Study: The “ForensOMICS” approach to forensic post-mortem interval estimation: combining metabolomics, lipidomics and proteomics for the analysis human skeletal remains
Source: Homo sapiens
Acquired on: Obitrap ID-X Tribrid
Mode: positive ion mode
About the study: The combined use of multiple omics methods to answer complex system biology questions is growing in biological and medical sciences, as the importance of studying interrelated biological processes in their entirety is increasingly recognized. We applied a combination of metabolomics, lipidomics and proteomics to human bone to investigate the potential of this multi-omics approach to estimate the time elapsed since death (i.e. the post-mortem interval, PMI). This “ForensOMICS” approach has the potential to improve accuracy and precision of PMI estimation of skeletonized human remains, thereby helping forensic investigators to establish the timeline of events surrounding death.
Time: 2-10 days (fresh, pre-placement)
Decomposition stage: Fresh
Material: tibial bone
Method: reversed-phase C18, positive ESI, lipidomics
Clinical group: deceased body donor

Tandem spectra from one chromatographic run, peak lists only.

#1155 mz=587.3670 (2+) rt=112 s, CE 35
Product m/z,RelativeIntensity
121.0647,17
133.0858,56
147.0803,16
173.4583,42
177.1122,22
221.1388,9
225.1275,38
227.2006,63
269.1538,13
373.2164,7
948.5707,16
1035.6129,12
1052.6360,100
1053.6398,22

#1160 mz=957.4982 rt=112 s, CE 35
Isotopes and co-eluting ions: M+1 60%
Product m/z,RelativeIntensity
101.0962,45
102.8960,57
103.9326,50
193.8157,70
321.7571,79
344.0384,73
520.7093,86
603.7659,92
621.3694,100

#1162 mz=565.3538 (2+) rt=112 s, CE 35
Product m/z,RelativeIntensity
121.0648,22
133.0859,40
173.4575,87
173.4670,28
177.1123,21
225.1273,32
227.2006,34
269.1532,11
640.6587,11
852.3549,10
991.5803,14
1008.6091,100
1055.1643,11
1130.7885,11

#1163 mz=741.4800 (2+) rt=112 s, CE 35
Product m/z,RelativeIntensity
133.0858,15
147.3545,4
147.3655,3
173.4619,10
177.1122,5
227.2007,100
228.2041,7
239.1494,2
327.2017,2
375.2019,2
419.2283,2
644.4974,2
1221.7086,3
1238.7310,4

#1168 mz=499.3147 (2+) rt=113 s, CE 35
Product m/z,RelativeIntensity
105.0698,100
106.0732,3
121.0646,7
133.0858,13
147.0803,8
173.4602,22
175.0965,3
177.1123,4
225.1274,8
269.1541,5
373.2173,3
859.5045,9
876.5314,30
877.5328,7

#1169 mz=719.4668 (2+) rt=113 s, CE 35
Product m/z,RelativeIntensity
133.0858,13
173.4612,46
177.1120,6
227.2008,100
228.2045,4
239.1491,3
283.1755,5
309.4749,3
375.2027,4
463.2573,3
880.1223,4
1077.3794,3
1177.6802,3
1194.7041,6

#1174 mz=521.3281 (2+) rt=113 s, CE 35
Product m/z,RelativeIntensity
105.0698,100
121.0647,7
131.0857,3
133.0859,14
147.0803,7
173.4593,18
177.1121,8
221.1387,3
225.1275,10
269.1537,5
816.4954,3
903.5318,8
920.5576,34
921.5612,7

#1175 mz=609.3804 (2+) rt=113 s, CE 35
Product m/z,RelativeIntensity
133.0859,24
147.0807,5
147.3458,6
147.3565,14
147.3665,7
147.3772,6
173.4623,31
177.1123,6
225.1274,14
227.2007,100
375.2035,5
957.5433,6
975.5700,5
1096.6603,19

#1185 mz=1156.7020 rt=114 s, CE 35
Product m/z,RelativeIntensity
125.0911,34
128.0263,31
133.0858,65
208.1061,46
225.1269,66
225.2189,42
246.9886,44
251.1440,60
400.4785,46
766.9327,51
1000.5652,52
1156.6998,100

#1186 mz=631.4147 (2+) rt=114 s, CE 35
Product m/z,RelativeIntensity
133.0858,16
173.4591,28
177.1122,5
221.1391,3
225.1280,3
227.2007,100
228.2039,6
287.1484,4
331.1749,3
375.2020,5
1001.5764,8
1070.1107,3
1074.6749,3
1140.6931,9

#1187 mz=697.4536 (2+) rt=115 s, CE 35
Product m/z,RelativeIntensity
133.0858,15
147.3559,5
147.3660,3
173.4570,9
173.4665,4
177.1122,6
227.2007,100
228.2041,6
287.1485,3
331.1753,3
419.2299,3
600.4677,5
1133.6498,6
1150.6875,4

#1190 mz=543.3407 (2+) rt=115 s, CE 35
Product m/z,RelativeIntensity
105.0697,100
121.0645,9
133.0858,20
173.4554,25
173.4649,42
225.1274,15
227.2014,25
679.9514,8
712.2383,9
732.0820,8
757.1143,8
846.0707,8
964.5823,47
965.5911,15

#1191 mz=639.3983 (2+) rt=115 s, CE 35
Product m/z,RelativeIntensity
133.0859,35
173.4578,87
173.4675,24
177.1122,11
225.1272,21
245.4172,11
251.1431,20
329.1891,26
579.6426,10
873.2256,10
1052.6331,29
1139.6669,16
1156.6991,100
1157.7019,21

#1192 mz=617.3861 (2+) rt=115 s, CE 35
Product m/z,RelativeIntensity
133.0859,43
165.0918,9
173.4590,97
173.4681,17
225.1277,21
251.1434,26
251.2032,10
269.1534,11
329.1908,12
442.0895,9
1008.6091,19
1095.6489,16
1112.6725,100
1113.6926,19

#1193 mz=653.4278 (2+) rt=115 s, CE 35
Product m/z,RelativeIntensity
133.0859,14
147.3426,5
147.3524,8
147.3623,10
147.3721,5
173.4607,27
227.2007,100
287.1482,4
388.6126,4
491.6059,4
896.1749,4
1045.6018,5
1062.6245,6
1184.7108,7

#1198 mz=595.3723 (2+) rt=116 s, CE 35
Product m/z,RelativeIntensity
131.0853,9
133.0857,26
173.4538,5
173.4630,33
177.1120,10
225.1272,19
251.1432,27
329.1898,9
477.2793,8
964.5843,21
965.5859,6
1051.6185,13
1068.6461,100
1069.6509,16

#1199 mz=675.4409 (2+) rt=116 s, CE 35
Product m/z,RelativeIntensity
133.0858,19
147.3453,3
147.3559,9
147.3665,4
147.3758,4
173.4585,14
177.1123,6
227.2007,100
228.2042,7
287.1490,4
331.1745,4
419.2307,3
1089.6274,7
1106.6575,5

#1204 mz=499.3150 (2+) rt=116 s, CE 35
Product m/z,RelativeIntensity
105.0697,100
106.0731,3
121.0648,5
133.0858,16
147.0802,7
164.9206,5
173.4589,33
177.1123,7
225.1275,9
269.1548,4
772.4671,3
859.5051,4
876.5306,33
877.5352,9

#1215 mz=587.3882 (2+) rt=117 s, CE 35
Product m/z,RelativeIntensity
133.0859,23
173.4556,37
173.4654,40
182.5102,8
227.2006,100
242.7740,8
393.1723,8
396.0956,8
406.6712,9
528.8882,9
913.5178,17
1052.6389,19
1086.4673,8
1133.0570,8

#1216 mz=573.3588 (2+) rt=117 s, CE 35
Product m/z,RelativeIntensity
133.0857,21
173.4626,100
177.1118,8
225.1275,9
251.1426,12
329.1901,13
373.2165,12
477.2793,11
560.9426,6
920.5558,10
1007.5945,13
1024.6185,59
1025.6217,16
1084.6614,6

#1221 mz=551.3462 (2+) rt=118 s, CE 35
Product m/z,RelativeIntensity
105.0698,100
106.0731,4
133.0859,11
173.4605,15
177.1119,4
225.1274,9
251.1430,8
253.1586,3
329.1902,6
373.2172,4
876.5293,3
963.5681,6
980.5934,29
981.5939,7

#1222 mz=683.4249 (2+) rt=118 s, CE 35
Product m/z,RelativeIntensity
133.0858,47
173.4564,77
173.4659,62
177.1124,21
251.1433,20
357.1479,28
371.1638,100
675.4949,15
962.1290,15
1130.3380,15
1140.6877,23
1244.7505,61
1256.4497,18
1278.4583,16

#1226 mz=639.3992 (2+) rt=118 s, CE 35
Product m/z,RelativeIntensity
133.0858,23
173.4612,100
177.1123,12
221.1389,10
225.1274,14
251.1440,16
329.1904,16
372.7924,8
1052.6346,10
1087.8818,10
1156.6985,33
1157.6974,22
1269.0924,9
1271.1151,10

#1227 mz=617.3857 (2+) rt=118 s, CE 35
Product m/z,RelativeIntensity
133.0858,39
143.3821,14
153.9860,14
173.4561,72
173.4659,63
201.6890,15
225.1275,18
251.1427,26
433.7761,17
726.5950,19
925.4985,15
1008.6138,24
1095.6385,16
1112.6725,100

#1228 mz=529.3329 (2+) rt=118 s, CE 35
Product m/z,RelativeIntensity
105.0697,100
106.0731,4
133.0858,10
173.4627,34
177.1123,5
225.1277,5
251.1431,11
329.1892,6
366.3164,4
373.2173,4
399.2631,4
919.5415,7
936.5670,31
937.5701,7

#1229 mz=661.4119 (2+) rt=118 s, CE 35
Product m/z,RelativeIntensity
133.0858,90
147.3453,20
147.3551,46
147.3647,21
173.4550,38
173.4647,74
177.1121,31
225.1274,38
251.1427,21
329.1906,33
1026.6213,20
1096.6591,53
1200.7233,100
1201.7129,20

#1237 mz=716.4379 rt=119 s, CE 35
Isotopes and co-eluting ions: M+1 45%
Product m/z,RelativeIntensity
89.0603,41
105.0706,100
121.0657,16
131.0865,6
133.0869,33
147.0816,23
177.1136,15
225.1293,31
269.1558,10
373.2201,14
491.2888,5
595.3531,22
699.4170,15
716.4420,9

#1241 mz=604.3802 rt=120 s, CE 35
Product m/z,RelativeIntensity
154.0098,28
160.8264,27
177.1276,100
185.8779,33
191.8135,29
207.1011,78
232.1311,30
263.1637,73
274.7409,26
341.8633,27
498.7009,30
537.7122,28

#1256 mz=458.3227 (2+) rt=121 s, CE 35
Product m/z,RelativeIntensity
121.0646,23
133.0858,29
173.4617,100
189.3686,13
232.7160,13
247.2060,18
265.0341,13
324.6844,12
378.3590,19
390.3857,12
404.3008,13
458.3193,14
596.9092,14
772.4694,36

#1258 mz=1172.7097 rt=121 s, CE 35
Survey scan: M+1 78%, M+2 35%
Product m/z,RelativeIntensity
121.1044,57
130.1707,62
136.1247,68
191.1012,75
276.9716,85
311.8040,83
397.2616,84
621.5643,100

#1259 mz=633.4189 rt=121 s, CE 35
Product m/z,RelativeIntensity
79.0897,25
85.0303,31
114.1262,28
164.9201,31
198.9773,26
252.9321,26
298.3468,27
371.1666,37
633.4156,100

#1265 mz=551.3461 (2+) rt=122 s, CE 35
Product m/z,RelativeIntensity
105.0698,100
133.0858,11
147.3509,3
147.3606,9
173.4592,17
177.1119,6
221.1382,5
225.1276,6
251.1433,8
329.1904,8
373.2169,4
963.5639,9
980.5933,38
981.5979,9

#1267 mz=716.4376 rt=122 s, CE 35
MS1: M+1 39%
Product m/z,RelativeIntensity
87.0446,12
89.0603,64
105.0706,100
121.0657,16
133.0869,55
147.0815,24
177.1135,22
225.1292,33
227.2024,23
269.1562,12
373.2202,19
595.3524,24
699.4166,20
716.4450,12

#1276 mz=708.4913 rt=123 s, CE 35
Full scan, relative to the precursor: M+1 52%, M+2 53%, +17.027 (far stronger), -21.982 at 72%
Product m/z,RelativeIntensity
89.0602,64
92.9979,24
133.0869,52
227.2021,45
233.1915,29
277.2175,36
383.1419,28
439.2065,47
495.2709,63
551.3335,37
607.3958,49
663.4579,68
691.4666,27
708.4983,100

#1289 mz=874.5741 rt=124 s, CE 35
Product m/z,RelativeIntensity
133.0858,6
137.8821,4
174.8367,5
214.8289,5
227.2005,100
274.1488,5
306.2450,5
472.7116,6
686.1168,6

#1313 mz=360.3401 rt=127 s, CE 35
Product m/z,RelativeIntensity
105.0336,7
126.0168,4
128.0520,4
147.0982,5
163.0753,15
184.2059,7
186.2220,10
216.8960,4
222.1875,5
324.3629,94
360.3400,100

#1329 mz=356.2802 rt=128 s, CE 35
Product m/z,RelativeIntensity
85.0173,62
141.9851,60
198.2061,70
227.1275,100
248.0315,65
294.9625,70

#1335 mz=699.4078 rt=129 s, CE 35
Product m/z,RelativeIntensity
128.8923,7
225.2242,5
227.2023,17
228.2052,10
292.7020,6
356.7174,7
699.4155,100

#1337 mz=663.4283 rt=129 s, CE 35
Product m/z,RelativeIntensity
133.1431,5
138.8469,5
227.2666,5
327.0782,19
383.1414,17
405.0445,7
439.2030,19
495.2667,24
551.3280,16
567.8164,6
607.3929,23
663.4251,100

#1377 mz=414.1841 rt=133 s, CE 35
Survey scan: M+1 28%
Product m/z,RelativeIntensity
66.8881,10
111.9716,9
214.0940,10
271.1545,22
327.0782,100
361.1271,11
369.1263,54

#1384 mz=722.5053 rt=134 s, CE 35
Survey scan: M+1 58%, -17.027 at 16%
Product m/z,RelativeIntensity
89.0602,100
133.0867,94
177.1129,21
184.0745,53
222.9419,21
227.2018,30
247.2068,35
268.8895,21
291.2345,65
329.9122,22
532.4050,20
569.7726,20
705.4852,50
722.5078,92

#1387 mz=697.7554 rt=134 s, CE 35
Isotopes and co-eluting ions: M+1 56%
Product m/z,RelativeIntensity
89.0595,3
186.2215,2
326.3783,100

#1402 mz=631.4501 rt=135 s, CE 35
Product m/z,RelativeIntensity
89.0597,100
156.1060,37
322.3741,35
424.6536,37
466.9268,36
469.5425,36
572.6689,43
586.2989,40

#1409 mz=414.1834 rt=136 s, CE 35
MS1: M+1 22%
Product m/z,RelativeIntensity
76.9802,9
89.0596,8
221.2320,10
271.1548,12
282.0318,8
327.0794,41
369.1267,100

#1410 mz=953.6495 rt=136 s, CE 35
Product m/z,RelativeIntensity
110.0356,16
110.1015,16
133.0858,46
141.0901,21
177.1122,23
218.0104,27
253.9850,25
263.9085,24
265.1640,30
326.3788,100
327.3816,54
568.7408,29
689.5931,29
722.3329,30

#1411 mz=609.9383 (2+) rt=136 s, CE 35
Product m/z,RelativeIntensity
133.0858,37
147.3329,15
147.3429,16
147.3525,32
147.3630,36
147.3720,18
173.4613,100
177.1118,15
184.0733,65
251.6782,13
269.7923,15
545.3569,14
951.9739,15
1136.3589,14

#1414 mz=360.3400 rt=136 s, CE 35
Product m/z,RelativeIntensity
184.2059,19
203.0470,7
220.1831,5
259.1099,10
279.0121,5
297.2429,5
360.3400,100

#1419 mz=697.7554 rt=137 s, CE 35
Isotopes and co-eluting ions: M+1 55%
Product m/z,RelativeIntensity
133.0859,3
326.3782,100

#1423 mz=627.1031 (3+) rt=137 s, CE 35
Product m/z,RelativeIntensity
173.4591,100
173.4679,24
177.1121,61
180.4321,14
206.2449,13
221.1382,36
230.9022,13
243.1513,22
290.0930,16
309.1917,19
341.7773,15
345.9299,14
353.2173,18
415.2524,23

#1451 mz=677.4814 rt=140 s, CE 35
Product m/z,RelativeIntensity
127.0377,6
148.9056,6
184.0732,17
220.1806,7
440.9969,7
677.4805,100

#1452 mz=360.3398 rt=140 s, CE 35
Product m/z,RelativeIntensity
119.0857,23
176.0613,15
184.2060,31
216.8278,15
239.8140,15
283.7147,15
316.1314,15
360.3401,100

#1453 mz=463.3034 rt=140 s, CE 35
Product m/z,RelativeIntensity
73.0468,8
91.0573,15
149.0450,9
167.0555,14
223.0639,56
225.0431,71
227.0222,10
281.0515,24
283.0306,14
285.0098,18
297.0828,7
299.0620,100
355.0710,27
463.3044,19

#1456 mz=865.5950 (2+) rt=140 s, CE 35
Product m/z,RelativeIntensity
161.1174,14
173.4551,78
173.4654,100
177.1118,47
221.1385,25
243.1513,13
313.3099,16
349.9742,14
518.3229,25
548.4927,12
785.8889,13
1148.9233,14
1495.0302,14
1602.3910,15

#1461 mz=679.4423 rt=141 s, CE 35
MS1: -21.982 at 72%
Product m/z,RelativeIntensity
89.0597,21
184.0735,29
187.0264,19
227.2006,57
295.7774,21
413.0825,19
468.4842,23
480.1241,21
508.8359,23
679.4365,100

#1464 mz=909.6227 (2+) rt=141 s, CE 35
Product m/z,RelativeIntensity
173.4567,100
173.4661,59
177.1119,12
179.8811,11
183.6925,11
186.4759,13
190.5518,14
233.8487,13
341.3723,13
485.1950,16
642.4388,16
1329.8771,14

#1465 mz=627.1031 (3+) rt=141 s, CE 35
Product m/z,RelativeIntensity
173.4549,27
173.4638,100
177.1123,33
199.1254,30
221.1383,29
226.4181,18
256.7415,21
313.3081,22
387.9567,20
427.9472,19
519.7329,21
793.0782,24
1093.4312,26
1842.3464,22

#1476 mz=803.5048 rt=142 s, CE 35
Product m/z,RelativeIntensity
117.9723,56
121.9069,59
142.1042,64
440.4936,100
507.2740,86

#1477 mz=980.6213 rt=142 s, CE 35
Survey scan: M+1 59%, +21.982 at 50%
Product m/z,RelativeIntensity
104.1070,32
124.9999,5
184.0735,70
313.2731,3
478.3297,10
496.3405,100

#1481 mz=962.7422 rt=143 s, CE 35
Product m/z,RelativeIntensity
104.1071,73
126.9647,39
167.8612,49
173.1534,100
282.2804,77
286.3315,46
408.1184,55
418.8274,64
532.5675,60
545.3242,63

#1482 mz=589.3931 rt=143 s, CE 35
Product m/z,RelativeIntensity
82.6088,8
83.7508,9
89.3351,9
104.1070,19
135.4375,10
173.4600,100
192.5861,10
405.9292,10
589.3927,42
